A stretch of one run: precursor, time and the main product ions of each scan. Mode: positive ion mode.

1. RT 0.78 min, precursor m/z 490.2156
peaks <- data.frame(mz = c(203.1031, 217.0830, 171.0758, 189.0880, 231.1231, 129.0663, 169.0987, 204.1079, 242.1170, 312.1263, 110.0723, 173.0574, 288.1137, 188.0742, 176.1199, 274.1415, 185.0911, 190.0853, 141.1045, 159.0757, 256.1258, 339.1625),
  y = c(1000, 275, 169, 146, 97, 92, 79, 74, 71, 66, 61, 60, 51, 50, 49, 49, 48, 48, 48, 47, 46, 46))

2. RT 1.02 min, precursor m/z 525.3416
peaks <- data.frame(mz = c(341.2181, 244.1652, 342.2216, 245.1693, 199.1036, 254.1571, 195.1084, 157.1333, 325.6773, 304.1126, 45.9106, 228.1173, 166.0833, 171.0739, 174.1453, 126.0230, 252.0860, 102.1255, 525.3417, 84.0437, 109.0285, 226.1554),
  y = c(1000, 445, 321, 297, 254, 232, 203, 191, 167, 163, 152, 150, 148, 148, 148, 144, 144, 142, 142, 140, 140, 140))

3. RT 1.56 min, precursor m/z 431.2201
peaks <- data.frame(mz = c(188.0712, 205.0984, 129.1035, 197.1322, 332.1464, 235.0917, 84.0436, 203.1023, 302.1078, 244.1306, 261.1518, 217.1160, 183.1173, 187.1443, 189.0711, 283.1458, 186.1258, 309.1145, 118.0891, 69.0473, 173.1315, 298.1412),
  y = c(1000, 325, 281, 235, 231, 217, 206, 206, 202, 192, 181, 177, 171, 169, 169, 158, 152, 146, 144, 142, 142, 137))

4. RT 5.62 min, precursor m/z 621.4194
peaks <- data.frame(mz = c(621.4152, 283.9788, 380.1093, 157.1068, 136.0748, 531.6412, 364.0549, 200.1155, 209.1207, 173.1285, 487.4863, 188.1541, 120.0846, 185.0882, 373.2303, 334.1725, 349.2676, 220.1283, 416.9755, 490.5591, 505.2009, 529.1689),
  y = c(1000, 137, 132, 115, 106, 106, 104, 102, 102, 101, 101, 99, 98, 98, 94, 93, 93, 91, 90, 90, 87, 87))

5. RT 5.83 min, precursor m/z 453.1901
peaks <- data.frame(mz = c(453.1907, 84.0819, 224.2297, 249.8687, 239.1344, 281.1057, 134.9966, 140.0707, 141.0734, 234.9430, 229.0900, 262.0714, 310.9416, 414.0305, 181.0833, 206.0334, 136.0844, 149.0309, 272.1656, 135.0914, 259.1542, 296.0511),
  y = c(1000, 152, 150, 146, 135, 129, 127, 127, 123, 123, 121, 119, 115, 115, 113, 110, 108, 108, 108, 106, 104, 102))

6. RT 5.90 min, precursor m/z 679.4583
peaks <- data.frame(mz = c(679.4587, 502.5094, 84.0397, 346.1938, 557.0316, 117.0949, 616.8472, 82.9462, 147.0711, 229.1132, 205.0439, 607.3011, 389.1222, 532.2134, 116.0689, 303.1622, 280.1290, 528.9166, 148.0564, 226.1559, 365.1324, 371.1626),
  y = c(1000, 126, 119, 114, 114, 112, 110, 105, 105, 105, 103, 101, 98, 98, 96, 94, 93, 93, 91, 89, 89, 89))

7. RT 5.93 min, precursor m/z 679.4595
peaks <- data.frame(mz = c(679.4546, 133.0835, 175.0376, 197.1353, 654.4269, 359.1815, 182.0900, 264.0984, 529.0078, 437.1877, 171.0315, 269.9977, 453.1866, 539.0314, 420.2285, 173.1229, 185.0527, 245.1266, 645.3102, 395.1726, 333.1551, 589.1172),
  y = c(1000, 136, 136, 128, 122, 120, 118, 116, 116, 114, 112, 110, 110, 106, 104, 102, 102, 100, 100, 98, 96, 96))

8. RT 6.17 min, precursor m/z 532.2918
peaks <- data.frame(mz = c(437.1936, 438.2002, 119.0876, 439.2029, 440.2091, 197.1800, 252.0799, 137.0766, 107.1047, 166.0620, 439.2689, 135.0794, 487.7340, 133.0728, 131.0033, 238.1138, 120.0851, 255.0619, 237.1454, 94.0417, 118.0868, 354.9688),
  y = c(1000, 410, 306, 159, 83, 79, 79, 73, 71, 70, 65, 62, 61, 59, 58, 58, 57, 57, 56, 55, 55, 53))

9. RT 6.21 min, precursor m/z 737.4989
peaks <- data.frame(mz = c(737.4990, 437.1947, 438.1968, 467.3166, 437.3406, 433.0732, 413.2738, 550.7683, 332.1552, 247.0786, 291.1321, 474.2866, 398.8375, 323.1166, 569.0090, 627.0313, 86.0933, 112.9930, 132.1247, 337.1665, 118.0932, 278.9165),
  y = c(1000, 756, 138, 136, 110, 107, 103, 103, 100, 98, 98, 97, 95, 93, 93, 93, 92, 92, 92, 92, 90, 90))

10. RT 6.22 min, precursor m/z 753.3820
peaks <- data.frame(mz = c(437.1938, 438.1949, 439.2045, 284.1633, 244.0888, 255.0262, 263.1469, 187.1413, 264.0991, 498.2860, 144.0830, 176.0413, 213.0719, 273.2814, 658.3452, 437.0995, 90.9008, 197.1654, 205.9848, 219.1120, 360.1928, 605.2761),
  y = c(1000, 387, 134, 133, 117, 91, 85, 84, 79, 79, 78, 78, 78, 78, 74, 71, 70, 70, 70, 70, 70, 70))

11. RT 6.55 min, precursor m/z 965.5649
peaks <- data.frame(mz = c(409.1909, 410.1947, 595.3324, 411.1966, 687.3769, 596.3378, 510.2661, 688.3832, 410.2483, 413.1718, 685.4346, 352.0337, 353.1632, 398.0954, 409.0012, 559.0333, 688.3002, 688.4572, 243.0867),
  y = c(1000, 238, 104, 53, 46, 33, 32, 32, 28, 27, 27, 22, 22, 22, 21, 21, 21, 21, 20))

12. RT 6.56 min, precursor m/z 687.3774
peaks <- data.frame(mz = c(409.1906, 335.1537, 410.1923, 353.1654, 595.3240, 317.1404, 411.1940, 409.2733, 354.1673, 336.1578, 96.0491, 274.8971, 327.6597, 413.2643, 282.0792, 197.2183, 525.2025, 168.1091, 413.0567, 456.7323, 241.0607, 222.1947),
  y = c(1000, 393, 319, 222, 134, 115, 99, 89, 87, 85, 64, 60, 59, 56, 55, 52, 52, 51, 51, 49, 48, 47))

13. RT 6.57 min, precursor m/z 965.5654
peaks <- data.frame(mz = c(409.1886, 410.1909, 687.3722, 411.1977, 597.3349, 409.2744, 607.1993, 175.0932, 538.0453, 472.2411, 510.2581, 659.2683, 735.8147, 750.7348, 950.8058, 685.4548, 180.9066, 611.7634, 866.4168, 488.2811, 510.9903, 317.0632),
  y = c(1000, 575, 252, 206, 145, 135, 135, 133, 133, 131, 127, 127, 125, 123, 123, 117, 113, 113, 113, 111, 111, 109))

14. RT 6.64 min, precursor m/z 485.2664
peaks <- data.frame(mz = c(445.2329, 427.2257, 325.2743, 146.0024, 461.2040, 276.1214, 220.1343, 332.1299, 263.0663, 482.4391, 399.3855, 130.0944, 445.3128, 462.1979, 118.8505, 444.0217, 335.1073, 212.1299, 389.0132, 405.1668, 120.9670, 368.7202),
  y = c(1000, 205, 183, 99, 85, 72, 67, 64, 63, 62, 59, 56, 55, 53, 53, 53, 51, 50, 50, 49, 48, 48))

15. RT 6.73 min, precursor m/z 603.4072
peaks <- data.frame(mz = c(603.4082, 183.0039, 117.0631, 353.0794, 434.2289, 209.0924, 468.7365, 473.3141, 273.0650, 493.1791, 128.0979, 140.0788, 115.0500, 140.9601, 123.1143, 374.8768, 217.0867, 399.0565, 388.0069, 127.0516, 475.0630, 494.1862),
  y = c(1000, 170, 166, 166, 161, 147, 145, 145, 142, 142, 140, 138, 133, 133, 121, 121, 117, 117, 114, 112, 112, 112))

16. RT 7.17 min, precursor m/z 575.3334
peaks <- data.frame(mz = c(299.1610, 317.1736, 300.1712, 297.7428, 429.2964, 220.9763, 175.1144, 244.1262, 261.0872, 151.1471, 380.1795, 437.7026, 340.1812, 332.9131, 572.7235, 275.1282, 309.1980, 424.0569, 473.2919, 573.2993, 295.8763, 221.0674),
  y = c(1000, 475, 151, 115, 113, 110, 105, 105, 102, 100, 95, 95, 94, 92, 85, 80, 79, 77, 77, 77, 76, 74))

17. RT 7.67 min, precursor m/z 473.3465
peaks <- data.frame(mz = c(473.3465, 281.1411, 121.0694, 297.1125, 142.9496, 402.3036, 193.1253, 155.8787, 306.8922, 184.9264, 143.9950, 153.1261, 121.1022, 299.1101, 432.6522, 212.9360, 298.8110, 356.0216, 232.9728, 159.0818, 363.1616, 363.3090),
  y = c(1000, 156, 114, 107, 101, 101, 95, 94, 94, 92, 91, 91, 87, 87, 86, 84, 84, 84, 83, 81, 81, 80))

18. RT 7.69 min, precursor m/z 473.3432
peaks <- data.frame(mz = c(473.3420, 360.1775, 138.1278, 119.0391, 123.1140, 156.0694, 304.8194, 360.2265, 413.2615, 185.9845, 359.1633, 448.3086, 288.9212, 417.9788, 235.1254, 410.1918, 135.0033, 364.1536, 362.1534, 296.1838, 262.9146, 228.0286),
  y = c(1000, 165, 152, 145, 143, 143, 134, 123, 121, 119, 119, 117, 110, 110, 108, 104, 101, 101, 99, 97, 95, 93))

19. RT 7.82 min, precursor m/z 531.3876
peaks <- data.frame(mz = c(531.3878, 365.1975, 270.9761, 474.3045, 353.3181, 131.0030, 349.2309, 204.9619, 128.9474, 327.1709, 175.0750, 124.9384, 179.0028, 412.2603, 365.1486, 298.1649, 140.0668, 366.1939, 416.2011, 292.1575, 349.1975, 376.3172),
  y = c(1000, 175, 132, 132, 130, 109, 105, 104, 100, 96, 94, 87, 87, 87, 86, 84, 82, 82, 81, 79, 79, 79))

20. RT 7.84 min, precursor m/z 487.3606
peaks <- data.frame(mz = c(487.3622, 117.8795, 402.4745, 296.9853, 175.0329, 347.2240, 312.0324, 95.1028, 242.2909, 329.0433, 376.2516, 319.1430, 194.1264, 416.7041, 226.9495, 250.9254, 283.0954, 485.2685, 210.1167, 135.0080, 261.1194, 118.0393),
  y = c(1000, 100, 97, 93, 91, 90, 85, 84, 84, 79, 79, 76, 75, 74, 72, 72, 72, 72, 69, 66, 66, 65))

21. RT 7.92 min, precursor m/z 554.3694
peaks <- data.frame(mz = c(554.3743, 117.0904, 186.1213, 529.3618, 448.2821, 175.1346, 447.2888, 177.1248, 99.0770, 239.1317, 503.6661, 282.1700, 187.1307, 118.0956, 148.9702, 199.1301, 520.1679, 387.2749, 90.9786, 300.7797, 320.9873, 331.2169),
  y = c(1000, 381, 250, 227, 216, 207, 204, 172, 169, 165, 162, 160, 153, 151, 151, 148, 148, 144, 141, 141, 141, 141))

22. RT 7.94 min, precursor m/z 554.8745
peaks <- data.frame(mz = c(554.8746, 308.1520, 157.1095, 445.3008, 552.3564, 530.3792, 255.1630, 518.6818, 335.2315, 466.1318, 553.2985, 118.0977, 331.1782, 299.1718, 441.9554, 529.3716, 376.2522, 323.1635, 420.8213, 293.2155, 309.1599, 379.2037),
  y = c(1000, 426, 407, 392, 387, 378, 353, 348, 328, 319, 314, 309, 304, 294, 294, 284, 279, 275, 275, 270, 270, 270))

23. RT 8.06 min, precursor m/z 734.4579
peaks <- data.frame(mz = c(377.2288, 378.2320, 344.1598, 383.2231, 87.0460, 562.3386, 432.8961, 346.0695, 184.0677, 451.9156, 462.2687, 81.9609, 593.4993, 384.2296, 444.2151, 479.3055, 175.1304, 233.1851, 337.1050, 501.2376, 317.1736, 377.3132),
  y = c(1000, 423, 178, 174, 163, 152, 150, 137, 135, 135, 130, 124, 124, 121, 121, 121, 119, 117, 117, 115, 111, 111))

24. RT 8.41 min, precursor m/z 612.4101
peaks <- data.frame(mz = c(612.4083, 186.1243, 497.2711, 416.3110, 193.0893, 610.2667, 128.0709, 432.1849, 228.9275, 293.1780, 411.6797, 133.0841, 144.0641, 594.5506, 141.0592, 164.9339, 389.2884, 155.1399, 449.2950, 519.2678, 289.1179, 348.0323),
  y = c(1000, 237, 225, 177, 167, 162, 155, 148, 145, 145, 145, 143, 143, 140, 138, 138, 138, 136, 136, 136, 133, 133))

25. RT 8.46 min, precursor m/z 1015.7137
peaks <- data.frame(mz = c(685.4374, 686.4348, 687.4401, 353.2585, 470.2740, 198.9449, 354.2717, 545.2821, 762.5032, 733.9459, 802.3750, 972.5311, 417.1183, 875.0057, 496.2872, 579.3365, 390.2340, 677.9847, 670.3457, 402.2594, 562.1969, 686.7346),
  y = c(1000, 634, 349, 161, 153, 149, 136, 125, 123, 119, 117, 117, 115, 113, 111, 109, 107, 107, 103, 100, 100, 100))

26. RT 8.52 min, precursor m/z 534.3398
peaks <- data.frame(mz = c(534.3422, 422.2128, 363.1753, 222.1113, 133.1024, 497.2758, 396.2419, 423.2227, 103.0355, 219.1124, 419.2240, 223.1088, 348.1473, 494.1287, 210.0046, 421.2415, 322.2066, 249.1152, 307.2057, 266.0285, 532.2109, 176.0734),
  y = c(1000, 240, 213, 202, 163, 163, 136, 136, 132, 122, 120, 114, 114, 107, 103, 103, 101, 99, 97, 95, 91, 89))

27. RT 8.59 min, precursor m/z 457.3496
peaks <- data.frame(mz = c(457.3498, 283.2660, 159.0264, 123.1120, 200.9152, 229.1530, 347.1647, 408.0050, 137.1321, 322.1884, 380.8698, 120.9424, 205.1897, 273.1796, 133.1023, 311.2463, 333.3376, 338.1713, 295.2287, 264.9884, 162.9129, 202.1371),
  y = c(1000, 151, 140, 131, 127, 107, 104, 96, 95, 95, 93, 89, 89, 87, 85, 82, 82, 80, 76, 73, 71, 62))

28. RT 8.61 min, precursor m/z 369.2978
peaks <- data.frame(mz = c(369.2961, 324.3279, 212.1534, 190.1449, 197.0122, 202.8927, 102.0954, 269.0263, 205.0678, 103.1223, 268.2607, 146.0970, 198.1915, 340.7717, 327.1964, 321.2973, 194.1044, 307.3067, 260.1216, 328.2761, 282.2935, 95.0854),
  y = c(1000, 183, 149, 131, 127, 122, 118, 118, 114, 107, 105, 100, 98, 94, 87, 85, 73, 73, 71, 69, 58, 56))

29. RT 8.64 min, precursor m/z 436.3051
peaks <- data.frame(mz = c(436.3049, 324.1802, 325.2792, 216.1359, 163.1179, 178.1662, 217.0809, 231.1679, 215.1142, 208.1306, 212.0497, 238.9671, 261.1873, 135.0036, 162.0466, 168.1613, 191.0699, 377.2748, 177.1620, 199.0993, 232.9910, 297.1845),
  y = c(1000, 178, 161, 159, 148, 140, 138, 131, 127, 123, 123, 123, 123, 120, 120, 118, 116, 114, 112, 108, 108, 108))

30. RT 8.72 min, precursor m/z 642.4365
peaks <- data.frame(mz = c(186.1240, 273.1856, 291.2208, 638.3128, 99.0849, 315.1660, 235.1625, 438.3272, 591.4865, 227.1205, 215.1411, 390.2618, 640.3193, 333.2836, 185.0778, 206.1421, 216.0687, 323.1351, 432.7556, 504.3536, 639.3122, 231.9483),
  y = c(1000, 847, 523, 523, 477, 464, 450, 444, 437, 431, 417, 411, 411, 404, 391, 391, 377, 377, 364, 364, 364, 358))

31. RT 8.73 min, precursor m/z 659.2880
peaks <- data.frame(mz = c(495.2643, 551.3278, 659.2839, 607.3857, 439.2059, 176.0654, 521.4541, 646.0905, 211.2075, 471.2593, 183.1787, 149.0624, 332.1882, 404.9192, 458.3233, 383.1546, 401.1637, 522.4353, 547.8801, 325.2753, 353.1875, 497.3595),
  y = c(1000, 875, 390, 288, 287, 136, 136, 133, 121, 121, 119, 116, 111, 111, 109, 107, 105, 105, 98, 97, 97, 97))

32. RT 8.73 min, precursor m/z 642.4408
peaks <- data.frame(mz = c(504.3390, 642.4321, 282.6877, 390.2812, 117.0910, 186.1184, 320.2468, 571.1454, 273.2028, 325.2789, 507.3264, 244.1636, 315.1833, 387.2474, 472.2462, 118.0977, 357.2076, 364.2187, 175.1439, 498.3487, 582.2511, 191.1192),
  y = c(1000, 979, 848, 794, 761, 696, 696, 696, 685, 674, 652, 631, 620, 620, 620, 609, 609, 587, 576, 576, 576, 565))

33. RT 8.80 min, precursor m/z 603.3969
peaks <- data.frame(mz = c(603.3945, 411.2764, 543.3817, 325.2185, 409.2759, 361.2166, 177.1037, 410.2831, 492.2760, 279.2117, 554.3157, 261.0040, 120.1001, 362.2979, 388.9864, 522.4024, 388.1556, 407.2188, 333.1414, 314.8271, 544.4425, 323.1492),
  y = c(1000, 260, 228, 194, 178, 174, 163, 155, 151, 144, 133, 131, 129, 129, 129, 127, 123, 123, 120, 118, 118, 114))

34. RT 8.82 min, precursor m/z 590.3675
peaks <- data.frame(mz = c(590.3701, 530.3420, 280.1499, 418.2204, 244.1328, 281.1559, 588.3566, 262.1433, 470.3256, 531.3521, 216.1411, 298.1618, 336.2159, 530.4193, 189.1266, 358.2027, 133.0795, 310.3098, 242.1180, 134.0651, 176.9080, 132.0793),
  y = c(1000, 480, 283, 177, 174, 170, 161, 153, 141, 137, 134, 126, 125, 119, 115, 110, 102, 102, 101, 94, 94, 91))

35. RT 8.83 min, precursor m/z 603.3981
peaks <- data.frame(mz = c(603.3978, 543.3810, 544.3867, 410.2635, 601.5560, 521.3973, 491.2755, 409.2730, 441.3134, 277.1138, 545.3781, 224.1582, 361.2140, 461.3332, 279.2120, 262.8766, 438.3438, 522.4111, 158.1104, 387.2641, 185.0832, 269.1488),
  y = c(1000, 326, 279, 234, 227, 225, 220, 211, 193, 169, 160, 155, 155, 155, 151, 146, 144, 144, 137, 137, 135, 135))

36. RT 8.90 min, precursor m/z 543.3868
peaks <- data.frame(mz = c(543.3860, 314.2241, 345.3006, 510.3262, 116.8502, 131.0827, 313.0271, 162.0160, 177.0798, 153.0521, 231.1948, 358.9718, 486.2458, 228.0890, 262.8409, 135.0820, 79.0466, 227.1443, 269.1566, 96.0882, 177.1089, 193.0947),
  y = c(1000, 152, 147, 143, 133, 133, 130, 128, 126, 116, 116, 116, 116, 114, 114, 109, 107, 105, 105, 103, 103, 103))

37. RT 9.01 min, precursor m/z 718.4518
peaks <- data.frame(mz = c(718.4520, 716.4501, 658.4357, 715.4654, 577.5189, 578.5294, 546.3033, 607.3745, 715.4503, 579.5253, 495.2708, 352.1740, 339.2875, 660.4418, 227.1234, 551.3293, 431.1689, 118.0869, 212.0520, 100.1324, 125.0941, 403.3249),
  y = c(1000, 144, 141, 128, 114, 114, 98, 96, 95, 94, 93, 92, 84, 78, 77, 76, 71, 68, 67, 66, 65, 65))

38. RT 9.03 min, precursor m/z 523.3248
peaks <- data.frame(mz = c(523.3265, 193.0841, 218.1212, 520.3113, 204.1863, 237.1179, 279.1930, 164.9112, 521.3199, 379.2509, 180.1381, 172.0558, 192.1405, 368.3436, 344.1461, 216.1069, 239.1426, 264.1228, 166.1363, 198.0771, 484.3857, 220.2235),
  y = c(1000, 189, 153, 149, 130, 130, 126, 122, 118, 116, 114, 112, 112, 112, 110, 106, 106, 106, 104, 104, 100, 96))

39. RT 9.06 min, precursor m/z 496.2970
peaks <- data.frame(mz = c(496.2940, 182.8964, 185.0931, 335.2248, 450.1721, 357.1362, 407.7326, 212.2403, 189.0884, 263.1797, 115.9645, 191.1331, 195.1695, 140.0694, 225.1267, 237.1115, 107.0861, 182.1954, 200.8676, 291.1836, 314.1504, 268.8113),
  y = c(1000, 107, 93, 88, 86, 84, 84, 82, 79, 77, 76, 76, 75, 73, 73, 72, 69, 67, 67, 67, 67, 63))

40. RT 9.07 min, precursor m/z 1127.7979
peaks <- data.frame(mz = c(465.3562, 466.3586, 467.3595, 685.4348, 459.3031, 462.2902, 193.0535, 280.2632, 424.1516, 120.9426, 178.1317, 359.0437, 252.2091, 392.7005, 401.3154, 171.1051, 284.9518, 439.9395, 409.9916, 232.1149, 371.1948, 369.2059),
  y = c(1000, 375, 118, 104, 52, 51, 51, 47, 46, 45, 42, 42, 40, 40, 39, 38, 38, 37, 35, 35, 35, 33))

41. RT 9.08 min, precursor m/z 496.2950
peaks <- data.frame(mz = c(496.2930, 207.1163, 155.0877, 193.0864, 179.1436, 207.7691, 150.1127, 429.2842, 165.0615, 107.0839, 137.0134, 493.3508, 166.8824, 121.0955, 126.9709, 282.1931, 327.2321, 223.1294, 278.2431, 280.8723, 494.4023, 450.3951),
  y = c(1000, 181, 109, 100, 96, 94, 91, 88, 81, 79, 78, 78, 76, 73, 73, 73, 73, 72, 72, 72, 72, 70))

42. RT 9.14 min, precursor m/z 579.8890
peaks <- data.frame(mz = c(368.3516, 521.4016, 369.3593, 522.4073, 577.3865, 134.9088, 450.4226, 369.3865, 155.0778, 224.0033, 162.0489, 357.3089, 149.1303, 203.1446, 277.1731, 224.1491, 296.2869, 523.3006, 368.4052, 164.1484, 286.1003, 402.9892),
  y = c(1000, 534, 494, 426, 283, 267, 267, 227, 220, 220, 217, 217, 208, 202, 196, 186, 186, 186, 183, 180, 180, 180))

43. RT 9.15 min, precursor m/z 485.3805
peaks <- data.frame(mz = c(485.3839, 235.1776, 190.1366, 482.6885, 322.7097, 154.1707, 239.1912, 389.3000, 243.2885, 264.0929, 81.0725, 184.8884, 153.0423, 399.2390, 396.0004, 148.0375, 415.1799, 483.2608, 483.3351, 194.9972, 200.9942, 327.1819),
  y = c(1000, 125, 118, 108, 104, 99, 99, 99, 97, 97, 93, 90, 88, 86, 84, 80, 76, 76, 76, 75, 75, 75))

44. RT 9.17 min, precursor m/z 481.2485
peaks <- data.frame(mz = c(481.2469, 479.3417, 117.0674, 309.1843, 118.0934, 85.1039, 464.4167, 276.1582, 478.3137, 303.1702, 121.1043, 175.0172, 420.3116, 252.1268, 172.1024, 235.0435, 268.2931, 159.0942, 177.0930, 236.0534, 379.1457, 86.0934),
  y = c(1000, 123, 113, 106, 99, 95, 93, 92, 92, 87, 85, 82, 81, 79, 78, 78, 78, 76, 76, 76, 76, 73))

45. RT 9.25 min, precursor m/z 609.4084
peaks <- data.frame(mz = c(261.1705, 200.1251, 87.0456, 203.1230, 609.4139, 115.0797, 278.1334, 438.2778, 262.1384, 328.2286, 273.2089, 595.4805, 105.0569, 437.2448, 568.5015, 606.4550, 607.3740, 277.9080, 381.3856, 269.8644, 327.2353, 309.1278),
  y = c(1000, 440, 410, 410, 410, 404, 404, 380, 361, 361, 343, 343, 337, 331, 331, 331, 331, 325, 325, 319, 319, 313))

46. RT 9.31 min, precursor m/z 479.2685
peaks <- data.frame(mz = c(479.2672, 176.1445, 460.1037, 201.1096, 158.8234, 309.1386, 136.1190, 407.2103, 184.9099, 364.1653, 274.9897, 349.1900, 352.1196, 181.1127, 226.2133, 375.2728, 285.1595, 382.3221, 235.1378, 477.2400, 477.4267, 130.0763),
  y = c(1000, 94, 90, 76, 68, 68, 66, 65, 63, 59, 57, 56, 56, 55, 55, 55, 54, 53, 52, 52, 52, 51))

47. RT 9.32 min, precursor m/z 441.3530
peaks <- data.frame(mz = c(441.3566, 371.1674, 91.0563, 224.8818, 222.9780, 123.0458, 244.0703, 329.1984, 218.1598, 247.8896, 387.2111, 107.0859, 148.0931, 285.2334, 344.6579, 179.1411, 184.8883, 402.2911, 328.1820, 414.2849, 167.0339, 207.0791),
  y = c(1000, 156, 112, 104, 101, 100, 90, 90, 89, 86, 86, 84, 84, 84, 84, 79, 79, 79, 78, 78, 76, 76))

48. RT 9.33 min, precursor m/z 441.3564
peaks <- data.frame(mz = c(441.3557, 352.6723, 439.1849, 233.1609, 190.0874, 365.3009, 120.0828, 167.0366, 144.9650, 264.1028, 164.1537, 195.0861, 119.0871, 280.0728, 135.0752, 417.2878, 123.1121, 439.3058, 330.2059, 357.3134, 262.0553, 265.0890),
  y = c(1000, 164, 130, 126, 124, 111, 106, 106, 104, 102, 100, 99, 97, 97, 95, 95, 89, 89, 88, 88, 86, 86))

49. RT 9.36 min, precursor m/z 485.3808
peaks <- data.frame(mz = c(485.3812, 163.0726, 159.0262, 196.8193, 483.2294, 123.1162, 163.1412, 166.0870, 285.8814, 284.8135, 341.2119, 447.2570, 259.0801, 417.2476, 453.0267, 483.3955, 191.2013, 401.6928, 93.0512, 377.1965, 175.0327, 205.9989),
  y = c(1000, 119, 115, 111, 111, 106, 98, 98, 89, 87, 85, 84, 82, 81, 81, 79, 76, 76, 73, 73, 71, 71))

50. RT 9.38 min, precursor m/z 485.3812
peaks <- data.frame(mz = c(485.3782, 448.2834, 468.3439, 133.0357, 171.1385, 458.3651, 450.0739, 142.8637, 223.1232, 142.1613, 335.9628, 268.1819, 359.3593, 220.1843, 433.3709, 452.2274, 207.0588, 255.1371, 283.2791, 375.1762, 482.4650, 273.1859),
  y = c(1000, 137, 125, 121, 116, 112, 98, 92, 91, 87, 87, 85, 85, 81, 81, 81, 77, 75, 75, 71, 67, 64))

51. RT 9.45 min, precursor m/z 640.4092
peaks <- data.frame(mz = c(640.4064, 637.3885, 203.1291, 229.1381, 87.0448, 336.1915, 312.1837, 200.1272, 89.0624, 421.8291, 88.0485, 638.3977, 580.4235, 258.1663, 335.1696, 488.3743, 145.0899, 203.1674, 261.1678, 53.8943, 325.1428, 637.5293),
  y = c(1000, 279, 267, 264, 245, 199, 195, 183, 180, 180, 178, 168, 163, 161, 159, 156, 154, 154, 154, 151, 151, 151))

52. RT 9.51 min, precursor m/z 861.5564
peaks <- data.frame(mz = c(199.1320, 415.1765, 527.3033, 581.2346, 685.4343, 471.2389, 528.2954, 259.1681, 106.9359, 254.1953, 686.4391, 323.1956, 417.1792, 523.0598, 582.3165, 719.4823, 182.9178, 416.1826, 449.2021, 732.4153, 465.3252, 637.2988),
  y = c(1000, 487, 369, 349, 343, 334, 213, 196, 179, 177, 162, 157, 149, 149, 149, 147, 142, 140, 140, 140, 136, 134))

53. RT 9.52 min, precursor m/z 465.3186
peaks <- data.frame(mz = c(465.3177, 463.3082, 353.1897, 207.0647, 368.3632, 235.1620, 121.0669, 161.0204, 142.0571, 343.1499, 239.0557, 317.3784, 98.9838, 399.3298, 212.0980, 303.8242, 137.0552, 157.0819, 190.9733, 241.0700, 121.1107, 133.0839),
  y = c(1000, 367, 254, 136, 121, 118, 112, 112, 107, 107, 104, 104, 101, 99, 96, 95, 90, 88, 87, 87, 85, 85))

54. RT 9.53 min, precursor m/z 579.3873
peaks <- data.frame(mz = c(579.3839, 577.3730, 467.2600, 353.1198, 238.9450, 327.3648, 466.2557, 190.0788, 284.8137, 516.4875, 392.1995, 449.2732, 234.2119, 577.5073, 419.2520, 189.1536, 249.7960, 559.3623, 343.2236, 433.2717, 183.0667, 243.1238),
  y = c(1000, 415, 393, 252, 237, 173, 156, 145, 143, 143, 136, 136, 134, 134, 132, 129, 127, 127, 125, 125, 123, 123))

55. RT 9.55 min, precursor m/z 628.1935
peaks <- data.frame(mz = c(355.0685, 356.0769, 568.4110, 219.1036, 359.0285, 373.0960, 371.1001, 223.0629, 372.0994, 297.0778, 266.1367, 446.1234, 429.0827, 299.0656, 357.0705, 625.6039, 386.1749, 203.1275, 445.1144, 626.4454, 225.0428, 283.0331),
  y = c(1000, 540, 476, 377, 361, 347, 330, 316, 285, 281, 264, 243, 231, 212, 198, 191, 184, 179, 179, 179, 175, 172))

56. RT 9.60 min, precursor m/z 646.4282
peaks <- data.frame(mz = c(646.4296, 586.4093, 234.1499, 534.3069, 474.2809, 262.1461, 568.4196, 475.2763, 473.2725, 280.1559, 589.3837, 644.4229, 587.4095, 278.1386, 588.4264, 362.1531, 459.2628, 125.0606, 149.0986, 592.5107, 187.0787, 193.0448),
  y = c(1000, 223, 157, 127, 112, 100, 65, 65, 63, 62, 61, 61, 54, 53, 53, 52, 52, 50, 50, 49, 49, 48))

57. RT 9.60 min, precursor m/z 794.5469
peaks <- data.frame(mz = c(607.3902, 663.4527, 551.3281, 664.4581, 608.3972, 132.1032, 495.2678, 552.3294, 130.1611, 665.4547, 131.1622, 553.3244, 791.5806, 792.5778, 314.0159, 497.2614, 466.3115, 610.3878, 112.1493, 101.1053, 433.2470, 791.4984),
  y = c(1000, 971, 684, 487, 399, 299, 272, 254, 218, 210, 183, 146, 145, 122, 118, 116, 113, 113, 111, 110, 108, 107))

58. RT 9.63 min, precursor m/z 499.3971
peaks <- data.frame(mz = c(499.3961, 275.7420, 127.1098, 204.1432, 299.1923, 133.0657, 147.1102, 293.1677, 364.3780, 497.3237, 149.0624, 397.3861, 197.0958, 94.0762, 195.0999, 324.3294, 241.0456, 181.9458, 341.2711, 358.1700, 268.2605, 480.4331),
  y = c(1000, 98, 95, 89, 85, 84, 84, 84, 80, 78, 74, 74, 73, 72, 72, 72, 70, 69, 69, 67, 64, 64))

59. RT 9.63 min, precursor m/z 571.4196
peaks <- data.frame(mz = c(571.4224, 149.0575, 569.4296, 268.0619, 201.1154, 391.0748, 396.2733, 553.4686, 288.8913, 126.0608, 205.1257, 224.0867, 181.0513, 271.1104, 275.2701, 403.2244, 540.0353, 569.3342, 237.0653, 162.0995, 197.0818, 239.0498),
  y = c(1000, 151, 118, 105, 104, 104, 104, 97, 94, 91, 91, 91, 86, 86, 86, 86, 86, 86, 85, 83, 83, 83))

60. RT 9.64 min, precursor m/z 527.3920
peaks <- data.frame(mz = c(527.3914, 222.1076, 237.1264, 132.0678, 525.4008, 82.0689, 173.0790, 462.6786, 369.2664, 524.2923, 179.0586, 165.0512, 255.2263, 507.2589, 397.7387, 525.2759, 109.1031, 383.3217, 177.0903, 184.8872, 508.4013, 230.1410),
  y = c(1000, 92, 71, 69, 58, 57, 53, 52, 51, 51, 49, 47, 47, 47, 43, 43, 43, 43, 42, 42, 42, 41))

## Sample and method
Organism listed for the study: Homo sapiens
Mass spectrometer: maXis
Preparation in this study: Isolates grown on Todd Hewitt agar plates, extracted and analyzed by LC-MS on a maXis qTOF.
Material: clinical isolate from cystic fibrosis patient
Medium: Todd Hewitt agar
Study: CF Strains Todd Hewitt Agar
